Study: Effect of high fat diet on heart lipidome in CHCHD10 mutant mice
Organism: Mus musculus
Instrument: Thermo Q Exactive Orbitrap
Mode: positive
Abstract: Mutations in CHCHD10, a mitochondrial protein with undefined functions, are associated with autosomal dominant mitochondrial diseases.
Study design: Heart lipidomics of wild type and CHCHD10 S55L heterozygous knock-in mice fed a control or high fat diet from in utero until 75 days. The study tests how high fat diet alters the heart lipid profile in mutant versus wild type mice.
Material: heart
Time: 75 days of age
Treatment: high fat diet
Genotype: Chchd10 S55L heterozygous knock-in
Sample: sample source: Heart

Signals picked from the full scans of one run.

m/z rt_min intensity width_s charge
722.5919 20.36 2.1e5 11 -
828.6464 20.38 2.9e6 15 -
848.5535 20.38 9.1e5 13 1
916.6786 20.38 7.8e5 8 1
311.2577 20.38 7.8e5 13 1
850.6673 20.40 4.0e6 12 1
876.6840 20.40 7.6e5 11 1
842.5437 20.40 7.4e5 11 1
803.6639 20.40 5.7e5 7 -
892.6759 20.40 5.1e5 11 -
854.6615 20.40 3.9e5 8 1
742.5747 20.40 3.4e5 9 1
881.7097 20.40 3.2e5 8 1
909.5317 20.40 2.4e5 16 1
663.9491 20.40 1.8e5 8 -
824.5535 20.42 1.7e6 12 1
770.6033 20.42 1.4e6 11 1
818.5416 20.42 1.2e6 8 1
872.6499 20.42 2.4e5 11 -
530.3243 20.42 1.9e5 5 -
656.5428 20.42 1.8e5 19 -
712.5860 20.44 8.7e5 15 1
627.5340 20.44 3.9e5 19 -
717.5421 20.44 3.3e5 14 -
906.6268 20.44 2.7e5 16 1
496.5086 20.44 2.4e5 6 -
664.9455 20.44 1.8e5 20 -
933.5315 20.44 1.8e5 8 -
610.5871 20.46 1.2e6 9 1
550.6279 20.46 7.5e5 52 1
890.6635 20.46 7.2e5 11 1
846.6339 20.46 3.3e5 11 1
797.6232 20.46 2.8e5 9 -
806.6476 20.46 2.0e5 5 -
604.5065 20.48 3.0e6 9 1
1154.0756 20.48 2.9e6 7 1
667.6703 20.48 1.4e6 9 1
653.6547 20.48 1.1e6 11 1
676.5505 20.48 9.1e5 9 1
624.6034 20.48 6.7e5 11 1
639.6373 20.48 4.6e5 8 1
684.5779 20.48 4.4e5 27 1
264.2681 20.48 3.1e5 11 -
672.5551 20.48 3.0e5 8 -
640.5747 20.48 1.9e5 9 -
1181.0388 20.50 4.4e6 7 1
593.5137 20.50 1.6e6 9 1
530.5295 20.50 8.6e5 9 1
652.5866 20.50 4.8e5 11 1
1132.0939 20.50 4.7e5 7 1
609.5924 20.50 4.2e5 12 -
753.6391 20.50 1.9e5 12 -
700.4728 20.52 5.4e5 11 1
263.2366 20.54 3.9e5 9 -
709.4958 20.54 3.6e5 8 1
339.2889 20.56 4.9e6 9 1
678.6025 20.56 1.2e6 8 1
972.7341 20.56 5.7e5 9 1
962.7844 20.56 4.9e5 9 1
994.7146 20.56 4.5e5 9 1
705.5283 20.56 2.4e5 12 -
661.9511 20.56 2.2e5 22 -
664.5883 20.58 2.2e6 11 1
726.4890 20.58 8.3e5 8 1
822.6007 20.58 5.3e5 11 1
692.6178 20.58 4.0e5 7 1
699.4701 20.58 3.2e5 6 -
911.5460 20.58 2.1e5 6 -
646.5242 20.58 2.0e5 9 -
703.4812 20.58 1.9e5 6 -
570.4571 20.58 1.9e5 14 -
718.5444 20.58 1.8e5 7 -
718.6098 20.60 1.4e6 12 1
826.6618 20.60 1.2e6 21 -
1180.0910 20.60 8.0e5 7 1
618.5819 20.60 4.7e5 9 1
850.5692 20.60 3.7e5 11 1
600.5706 20.60 3.5e5 7 1
809.6170 20.60 2.3e5 12 -
736.0592 20.60 1.9e5 7 -
807.6078 20.62 3.9e6 15 -
624.2357 20.62 3.7e6 9 1
828.5865 20.62 1.9e6 16 1
630.5216 20.62 1.7e6 8 1
798.5999 20.62 1.4e6 9 1
636.6002 20.62 9.3e5 7 1
679.6706 20.62 8.0e5 8 1
693.6856 20.62 7.3e5 8 1
650.6187 20.62 5.4e5 7 1
744.6255 20.62 4.5e5 14 1
719.5435 20.62 4.3e5 20 -
556.5448 20.62 3.0e5 6 -
665.6544 20.62 2.9e5 6 -
665.5113 20.64 1.3e6 8 1
968.6992 20.64 1.1e6 7 1
824.6151 20.64 1.0e6 9 -
691.5261 20.64 9.7e5 9 1
714.5865 20.64 7.0e5 23 1
923.6058 20.64 4.4e5 9 1
341.3047 20.64 1.9e5 6 -
686.5716 20.66 2.4e6 11 1
946.7173 20.66 9.9e5 8 1
666.5774 20.66 3.5e5 8 -
892.6779 20.68 2.2e6 9 1
800.6521 20.68 2.1e6 7 1
920.6415 20.68 1.7e6 9 1
828.6904 20.68 1.0e6 15 1
644.5963 20.68 9.0e5 11 1
726.5409 20.68 8.7e5 8 1
626.5867 20.68 6.2e5 8 1
774.6580 20.68 6.1e5 16 -
912.6047 20.68 3.3e5 8 -
328.3569 20.68 3.3e5 7 -
699.5956 20.68 3.1e5 11 -
893.6219 20.68 2.7e5 6 -
667.5833 20.68 2.6e5 5 -
700.5499 20.68 2.4e5 5 -
1137.8048 20.68 2.2e5 6 -
724.6075 20.68 2.1e5 12 -
878.6553 20.68 1.9e5 8 -
704.5581 20.70 4.3e6 11 1
836.1676 20.70 1.1e6 8 -
903.6533 20.70 1.0e6 9 1
854.6024 20.70 9.3e5 12 1
818.5466 20.70 4.6e5 8 -
936.6163 20.70 2.9e5 5 -
843.6655 20.72 3.2e6 25 -
746.6042 20.72 1.1e6 11 1
1022.7490 20.72 7.3e5 11 1
872.6344 20.72 6.4e5 15 1
744.2057 20.72 4.1e5 7 1
702.5654 20.72 3.1e5 7 -
871.7352 20.72 2.5e5 6 -
775.6690 20.74 6.7e5 10 1
832.6552 20.74 4.8e5 3 -
426.3185 20.74 3.9e5 7 -
897.6345 20.74 3.6e5 13 -
876.6824 20.74 2.8e5 12 -
866.6613 20.76 3.1e6 10 1
738.6002 20.76 2.9e5 7 -
918.6951 20.76 2.6e5 8 -
819.6939 20.78 1.8e6 9 1
1191.7784 20.78 8.4e5 20 1
645.5431 20.78 6.1e5 8 -
888.6446 20.78 3.2e5 10 -
552.6075 20.79 4.6e6 12 1
642.5451 20.79 2.0e6 9 1
802.6775 20.79 9.2e5 9 1
823.1608 20.79 8.5e5 14 -
647.5009 20.79 4.5e5 13 -
588.5575 20.81 3.4e6 8 1
385.2732 20.81 1.3e6 9 1
668.5610 20.81 9.1e5 7 1
1197.0860 20.81 6.9e5 9 -
996.7348 20.81 5.9e5 13 1
695.5179 20.81 4.0e5 14 -
587.5513 20.81 3.1e5 8 -
839.6979 20.83 2.9e6 11 1
609.5332 20.83 2.3e6 12 -
569.5404 20.83 1.9e6 9 -
846.6207 20.83 1.6e6 13 1
706.5738 20.83 9.6e5 8 1
633.6164 20.83 9.1e5 11 1
345.3266 20.83 8.9e5 8 -
844.6717 20.83 8.9e5 24 1
625.5054 20.83 6.7e5 9 -
918.7592 20.83 5.5e5 8 -
770.6508 20.83 5.4e5 9 -
648.5547 20.83 4.5e5 8 -
861.6825 20.83 4.2e5 12 1
871.6185 20.83 3.6e5 7 -
1198.0888 20.85 3.2e6 9 1
868.6771 20.85 2.9e6 11 1
732.5850 20.85 2.7e6 18 1
647.6298 20.85 5.4e5 9 -
550.6285 20.85 4.8e5 20 -
823.6587 20.85 4.1e5 9 -
598.5411 20.85 4.1e5 9 1
837.6185 20.85 3.5e5 21 -
678.5274 20.85 3.4e5 9 -
713.6107 20.85 3.3e5 11 -
603.5730 20.85 2.8e5 6 -
723.5091 20.85 2.6e5 13 -
752.5928 20.85 2.6e5 8 -
783.6091 20.87 2.9e6 9 1
808.6201 20.87 1.7e6 11 -
877.6389 20.87 1.1e6 14 1
810.1507 20.87 9.9e5 9 -
712.6097 20.87 4.3e5 13 -
348.3390 20.87 2.8e5 6 -
890.6589 20.87 2.8e5 14 -
807.6407 20.87 2.3e5 8 -
805.5925 20.89 7.6e5 14 -
868.6089 20.89 4.5e5 13 -
755.5784 20.89 3.5e5 8 -
845.7205 20.89 2.4e5 8 -
603.4950 20.89 2.4e5 10 -
766.5342 20.89 2.1e5 23 -
945.6257 20.89 1.9e5 7 -
867.6105 20.91 2.6e5 9 -
